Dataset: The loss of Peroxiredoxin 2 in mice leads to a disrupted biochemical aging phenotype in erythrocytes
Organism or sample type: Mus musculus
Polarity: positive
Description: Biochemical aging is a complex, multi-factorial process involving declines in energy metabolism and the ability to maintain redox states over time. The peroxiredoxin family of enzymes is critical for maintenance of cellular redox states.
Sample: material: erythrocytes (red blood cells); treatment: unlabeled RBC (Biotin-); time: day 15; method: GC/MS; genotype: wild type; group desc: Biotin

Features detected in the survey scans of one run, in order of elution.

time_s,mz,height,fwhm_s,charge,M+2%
874,280.0,7.8e4,4,-,-
874,118.7,6.3e4,1,-,-
875,135.0,9.6e4,2,-,-
875,77.0,6.9e4,1,-,-
875,223.3,6.6e4,1,-,-
875,210.2,6.1e4,6,-,-
875,192.6,9.8e4,1,-,-
875,66.9,6.3e4,1,-,-
875,190.6,1.5e5,2,-,-
875,205.3,1.2e5,1,-,-
875,279.1,6.6e4,2,-,-
876,190.0,8.0e4,2,-,-
876,415.4,6.7e4,2,-,-
876,204.1,7.1e4,2,-,-
876,503.1,6.8e4,4,-,-
876,357.2,6.2e4,1,-,-
877,279.6,9.1e4,5,-,-
877,165.0,7.2e4,1,-,-
878,340.3,1.3e5,3,-,-
878,343.1,1.1e5,2,-,-
878,280.5,2.2e5,3,-,-
878,265.0,1.4e5,2,-,-
879,105.1,1.2e5,1,-,-
879,219.2,6.6e4,3,-,-
879,114.9,6.4e4,1,-,-
879,177.1,2.6e5,1,1,25
879,117.1,1.5e5,1,-,-
879,135.2,1.3e5,1,-,-
879,190.2,1.2e5,1,-,-
879,220.2,1.1e5,1,-,-
879,103.2,8.7e4,2,-,-
879,203.2,6.7e4,2,-,-
879,189.2,6.3e4,2,-,-
879,130.3,6.1e4,3,-,-
879,247.4,6.1e4,2,-,-
879,72.2,2.1e5,3,-,-
879,129.1,9.4e4,2,-,-
879,118.3,8.8e4,1,-,-
879,120.0,7.5e4,1,-,-
879,85.1,7.0e4,2,-,-
879,353.2,7.1e4,2,-,-
879,268.8,6.7e4,1,-,-
879,91.1,6.3e4,1,-,-
880,78.0,7.7e4,2,-,-
881,253.1,6.1e4,1,-,-
882,328.9,2.2e5,1,-,-
882,280.2,1.2e5,3,-,-
882,267.1,2.1e5,3,-,-
882,140.2,1.8e5,2,-,-
882,60.1,1.2e5,2,-,-
882,289.3,1.2e5,2,-,-
882,277.4,1.1e5,1,-,-
882,236.2,1.0e5,2,-,-
882,463.5,9.7e4,2,-,-
882,88.2,8.4e4,3,-,-
882,284.0,6.4e4,3,-,-
883,86.1,2.5e5,2,-,-
883,343.1,2.1e5,2,-,-
883,356.3,2.0e5,2,-,-
883,273.0,1.8e5,1,-,-
883,100.2,1.7e5,2,-,-
883,87.1,1.3e5,2,-,-
883,316.5,1.1e5,1,-,-
883,448.6,9.3e4,1,-,-
883,462.4,7.4e4,1,-,-
883,252.7,6.9e4,1,-,-
883,62.0,6.5e4,2,-,-
883,290.1,6.3e4,2,-,-
883,310.2,6.2e4,3,-,-
883,194.2,2.7e5,2,-,-
883,235.3,2.4e5,2,-,-
883,371.5,2.0e5,2,-,-
883,54.0,1.6e5,2,-,-
883,182.3,1.5e5,2,-,-
883,315.3,1.3e5,2,1,-
883,286.4,1.1e5,2,-,-
883,349.3,1.0e5,2,-,-
883,264.3,8.3e4,2,-,-
883,434.5,7.4e4,1,-,-
883,224.4,7.2e4,1,-,-
883,401.4,6.7e4,1,-,-
883,348.4,6.6e4,1,-,-
883,314.4,2.8e5,1,-,-
883,154.2,2.8e5,2,-,-
883,258.4,2.7e5,1,-,-
883,89.1,2.7e5,1,-,-
883,184.4,2.6e5,2,-,-
883,180.7,2.6e5,2,-,-
883,168.2,2.6e5,2,-,-
883,230.3,2.5e5,2,-,-
883,232.4,2.5e5,2,-,-
883,257.2,2.4e5,2,-,-
883,114.2,2.3e5,2,-,-
883,339.5,2.3e5,2,-,-
883,342.2,2.2e5,3,-,-
883,300.4,2.2e5,2,-,-
883,239.3,1.7e5,1,-,-
883,303.3,1.6e5,2,1,18
883,442.4,1.6e5,1,-,-
883,456.3,1.5e5,1,-,-
883,365.1,1.4e5,2,-,-
883,297.3,1.3e5,1,-,-
883,65.2,1.3e5,1,-,-
883,430.5,1.2e5,1,-,-
883,268.6,1.1e5,1,-,-
883,349.0,9.1e4,1,-,-
883,295.1,8.3e4,4,-,-
883,87.8,8.3e4,1,-,-
883,240.1,7.7e4,2,-,-
883,362.9,7.2e4,1,-,-
883,401.2,7.1e4,2,-,-
883,416.1,6.2e4,2,-,-
883,269.2,6.0e4,3,-,-
883,299.3,2.8e5,2,-,-
883,244.4,2.7e5,2,-,-
883,66.0,2.7e5,2,-,-
883,211.3,2.7e5,1,-,-
883,182.1,2.6e5,2,-,-
883,254.2,2.4e5,1,-,-
883,457.3,2.1e5,2,-,-
883,311.5,2.1e5,1,-,-
883,65.0,2.0e5,2,-,-
883,287.4,2.0e5,2,-,-
883,429.2,1.9e5,2,1,-
883,312.3,1.9e5,2,-,-
883,242.4,1.8e5,2,-,-
883,210.2,1.8e5,1,-,-
883,322.2,1.8e5,2,-,-
883,351.5,1.8e5,2,-,-
883,323.4,1.7e5,2,-,-
883,345.4,1.6e5,2,-,-
883,243.2,1.6e5,1,-,-
883,226.0,1.6e5,1,-,-
883,364.6,1.5e5,2,-,-
883,271.3,1.5e5,1,-,-
883,102.2,1.4e5,2,-,-
883,250.3,1.3e5,2,-,-
883,350.6,1.3e5,1,-,-
883,225.2,1.3e5,1,-,-
883,240.5,1.2e5,1,-,-
883,298.3,1.1e5,2,-,-
883,363.7,1.1e5,1,-,-
883,324.0,1.1e5,2,-,-
883,252.4,1.1e5,2,-,-
883,346.5,1.0e5,1,-,-
883,318.3,9.7e4,1,1,-
883,269.4,9.2e4,2,-,-
883,251.3,9.2e4,6,-,-
883,321.4,8.8e4,1,-,-
883,431.3,8.5e4,2,-,-
883,441.4,7.0e4,1,-,-
883,455.6,6.7e4,2,-,-
883,338.3,6.7e4,2,-,-
883,63.1,6.6e4,1,-,-
883,309.2,6.5e4,1,-,-
884,296.9,6.4e4,1,-,-
884,299.8,6.4e4,2,-,-
884,162.7,8.7e4,2,-,-
885,128.7,2.0e5,2,-,-
885,220.7,8.7e4,2,-,-
885,205.7,1.4e5,2,-,-
885,251.1,9.1e4,4,-,-
885,118.0,7.4e4,3,-,-
885,164.8,6.2e4,2,-,-
885,190.6,1.5e5,1,-,-
886,115.0,8.4e4,2,-,-
886,118.9,1.1e5,4,-,-
886,299.1,1.0e5,2,-,-
886,340.4,1.0e5,1,-,-
886,159.6,7.4e4,2,-,-
887,145.5,6.4e4,2,-,-
888,279.9,1.0e5,1,-,-
888,431.1,6.9e4,3,-,-
888,81.1,9.6e4,5,-,-
888,210.3,8.6e4,3,-,-
888,324.4,7.6e4,2,-,-
888,268.2,6.0e4,4,-,-
888,428.9,1.1e5,2,-,-
888,145.1,9.4e4,2,-,-
888,429.8,6.6e4,2,-,-
888,314.2,6.1e4,1,-,-
889,72.3,2.2e5,4,-,-
889,265.5,6.0e4,1,-,-
889,133.7,7.2e4,4,-,-
889,339.8,8.9e4,3,-,-
889,430.2,6.8e4,5,-,-
889,293.2,7.6e4,1,-,-
889,197.2,6.0e4,2,-,-
890,279.9,6.9e4,3,-,-
890,97.9,6.5e4,1,-,-
890,269.1,7.1e4,2,-,-
890,338.9,8.4e4,1,-,-
890,82.2,6.1e4,2,-,-
890,120.1,6.0e4,1,-,-
891,204.4,1.2e5,1,-,-
891,329.6,8.0e4,1,-,-
891,146.4,1.1e5,6,-,-
891,253.1,8.9e4,2,-,-
892,401.2,7.0e4,4,-,-
892,354.2,6.1e4,1,-,-
892,205.5,2.0e5,4,-,-
892,177.1,1.2e5,1,-,-
892,329.1,7.9e4,2,1,-
892,264.6,6.0e4,1,-,-
892,190.2,9.5e4,1,-,-
892,416.2,8.7e4,1,1,-
893,280.4,1.1e5,5,-,-
893,323.2,6.5e4,2,-,-
893,430.2,6.5e4,1,-,-
893,149.2,1.0e5,2,-,-
893,222.2,6.6e4,3,-,-
894,340.2,1.0e5,2,-,-
894,57.0,7.6e4,2,-,-
894,71.1,6.2e4,2,-,-
894,356.2,8.3e4,3,-,-
895,415.2,1.1e5,1,-,-
895,279.7,6.8e4,5,-,-
895,354.3,6.6e4,2,-,-
895,264.7,1.4e5,1,-,-
895,163.1,6.1e4,6,-,-
896,59.0,1.1e5,2,-,-
896,328.1,8.3e4,1,-,-
896,117.1,1.0e5,2,-,-
896,72.4,2.4e5,2,-,-
896,204.6,8.3e4,3,-,-
896,268.2,7.3e4,1,-,-
896,266.5,9.0e4,2,-,-
896,430.0,6.8e4,2,-,-
896,103.0,6.5e4,1,-,-
897,265.1,1.4e5,4,-,-
897,71.9,9.0e4,2,-,-
897,129.1,7.7e4,2,-,-
897,280.3,1.4e5,2,-,-
897,284.2,6.8e4,1,-,-
897,431.1,6.8e4,5,-,-
898,415.1,1.0e5,3,-,-
898,165.0,6.8e4,2,-,-
898,342.1,1.7e5,10,-,-
898,253.2,6.5e4,2,-,-
898,190.3,1.0e5,3,-,-
898,145.3,8.6e4,4,-,-
899,96.2,1.8e5,2,-,-
899,96.9,8.8e4,5,-,-
899,78.1,7.3e4,1,-,-
899,93.0,7.8e4,2,-,-
899,248.9,7.4e4,3,-,-
899,210.2,7.3e4,5,-,-
899,129.1,1.5e5,2,-,-
899,55.2,1.0e5,3,-,-
899,222.2,7.7e4,1,-,-
899,219.0,6.5e4,1,-,-
899,130.1,6.0e4,2,-,-
900,325.0,1.8e5,9,-,-
900,343.2,1.7e5,1,1,-
900,128.8,1.4e5,2,-,-
900,265.0,1.3e5,4,-,-
900,119.0,1.1e5,3,-,-
900,146.3,1.1e5,8,-,-
900,78.8,8.5e4,2,-,-
900,144.9,8.3e4,2,-,-
900,176.1,7.4e4,2,-,-
900,105.1,8.9e4,1,-,-
900,120.8,8.0e4,2,-,-
900,71.0,7.7e4,2,-,-
900,57.1,7.3e4,2,-,-
900,132.5,1.0e5,4,-,-
900,161.1,7.7e4,2,-,-
900,134.2,6.4e4,2,-,-
900,159.1,6.3e4,2,-,-
900,280.3,1.2e5,4,-,-
900,399.2,7.3e4,1,-,-
900,269.1,6.1e4,2,1,-
901,118.9,9.5e4,2,-,-
901,88.4,6.8e4,1,-,-
901,190.1,7.1e4,2,-,-
901,162.5,6.4e4,2,-,-
901,284.1,6.0e4,3,-,-
901,210.0,6.6e4,2,-,-
901,268.2,6.2e4,3,-,-
901,204.1,7.1e4,2,-,-
902,89.0,6.7e4,2,-,-
902,223.0,6.0e4,3,-,-
902,149.2,9.1e4,2,-,-
902,205.5,1.6e5,3,-,-
902,324.6,8.2e4,1,-,-
903,295.2,6.7e4,1,-,-
903,357.2,6.4e4,1,-,-
903,131.2,9.5e4,1,-,-
903,129.1,6.8e4,1,-,-
904,96.9,8.7e4,4,-,-
904,222.1,8.7e4,1,-,-
905,132.3,7.7e4,3,-,-
905,197.2,7.4e4,1,-,-
905,57.2,6.1e4,2,-,-
905,253.2,7.3e4,2,-,-
905,280.2,1.2e5,3,-,-
905,356.2,8.0e4,2,-,-
905,205.3,1.9e5,1,-,-
905,179.0,6.4e4,2,-,-
906,72.2,2.2e5,2,-,-
906,295.1,6.4e4,2,-,-
906,266.1,8.0e4,5,-,-
906,192.2,1.3e5,2,-,-
906,340.6,2.0e5,3,-,-
906,145.9,1.3e5,2,-,-
906,134.0,8.2e4,2,-,-
907,327.1,1.8e5,5,-,-
907,251.1,6.7e4,8,-,-
907,205.0,1.2e5,2,-,-
907,415.1,1.1e5,5,1,-
907,264.9,8.3e4,3,-,-
907,249.2,6.6e4,1,-,-
907,221.3,1.3e5,2,-,-
907,96.9,8.4e4,3,-,-
907,268.2,6.2e4,3,-,-
908,354.6,7.9e4,2,-,-
908,203.3,6.7e4,2,-,-
908,326.1,9.7e4,2,-,-
908,177.0,9.9e4,5,-,-
908,311.0,7.1e4,1,-,-
909,203.9,7.7e4,3,-,-
909,72.1,1.8e5,2,-,-
909,221.1,1.7e5,4,-,-
909,132.3,6.9e4,4,-,-
909,269.2,5.9e4,3,-,-
909,249.0,1.2e5,2,-,-
909,219.2,6.7e4,2,-,-
909,222.2,6.6e4,1,-,-
909,103.1,7.4e4,2,-,-
909,253.0,6.3e4,4,-,-
910,206.0,2.3e5,1,-,-
910,117.1,1.1e5,3,-,-
910,220.3,6.0e4,1,-,-
910,119.0,7.2e4,2,-,-
910,328.1,6.1e4,3,-,-
910,325.2,1.4e5,2,-,-
910,431.2,6.8e4,2,-,-
910,284.1,6.4e4,1,-,-
911,342.1,2.1e5,4,-,-
911,324.1,8.0e4,1,-,-
911,162.7,7.5e4,4,-,-
911,177.0,1.0e5,2,-,-
911,71.1,6.2e4,1,-,-
911,97.0,6.2e4,2,-,-
911,190.6,1.3e5,4,-,-
911,326.3,1.2e5,3,-,-
911,134.0,7.3e4,2,-,-
912,266.2,6.7e4,2,-,-
912,355.1,2.1e5,6,-,-
912,280.4,1.0e5,2,-,-
912,428.9,1.0e5,2,-,-
912,339.6,6.8e4,2,-,-
912,430.2,1.2e5,2,-,-
913,221.0,1.9e5,2,-,-
913,251.4,7.1e4,1,-,-
913,313.1,7.0e4,2,-,-
913,131.2,6.3e4,4,-,-
913,327.1,1.9e5,2,-,-
913,132.2,7.0e4,2,-,-
913,430.7,6.8e4,1,-,-
913,356.1,6.3e4,3,-,-
914,72.3,2.4e5,1,-,-
914,148.1,1.4e5,4,-,-
914,119.1,9.5e4,5,-,-
914,95.3,1.4e5,2,-,-
914,324.7,1.1e5,2,-,-
914,77.0,7.7e4,5,-,-
914,117.1,7.2e4,4,-,-
914,299.1,6.0e4,1,-,-
914,266.0,7.6e4,3,-,-
914,401.1,7.1e4,3,-,-
914,239.3,6.4e4,1,-,-
915,223.1,7.6e4,5,-,-
915,252.8,6.7e4,3,-,-
915,221.1,2.1e5,7,1,-
915,249.1,1.1e5,1,-,-
915,209.9,7.9e4,4,-,-
915,204.1,6.8e4,5,-,-
915,146.2,1.2e5,2,-,-
916,135.1,1.3e5,2,-,-
916,266.1,6.0e4,1,-,-
916,132.6,1.5e5,3,-,-
916,96.9,8.3e4,5,-,-
916,190.2,7.4e4,2,-,-
916,328.9,6.1e4,2,-,-
917,205.0,1.6e5,2,-,-
917,359.3,6.2e4,1,-,-
917,205.8,2.0e5,2,-,-
917,177.2,7.5e4,4,-,-
917,102.8,6.7e4,2,-,-
918,356.1,9.1e4,2,-,-
918,163.0,6.3e4,2,-,-
918,342.1,2.1e5,5,-,-
918,279.6,9.6e4,1,-,-
918,219.3,6.0e4,1,-,-
918,284.1,6.6e4,2,-,-
918,125.1,6.1e4,1,-,-
919,72.3,2.0e5,3,-,-
919,146.2,9.9e4,2,-,-
919,415.0,7.5e4,4,-,-
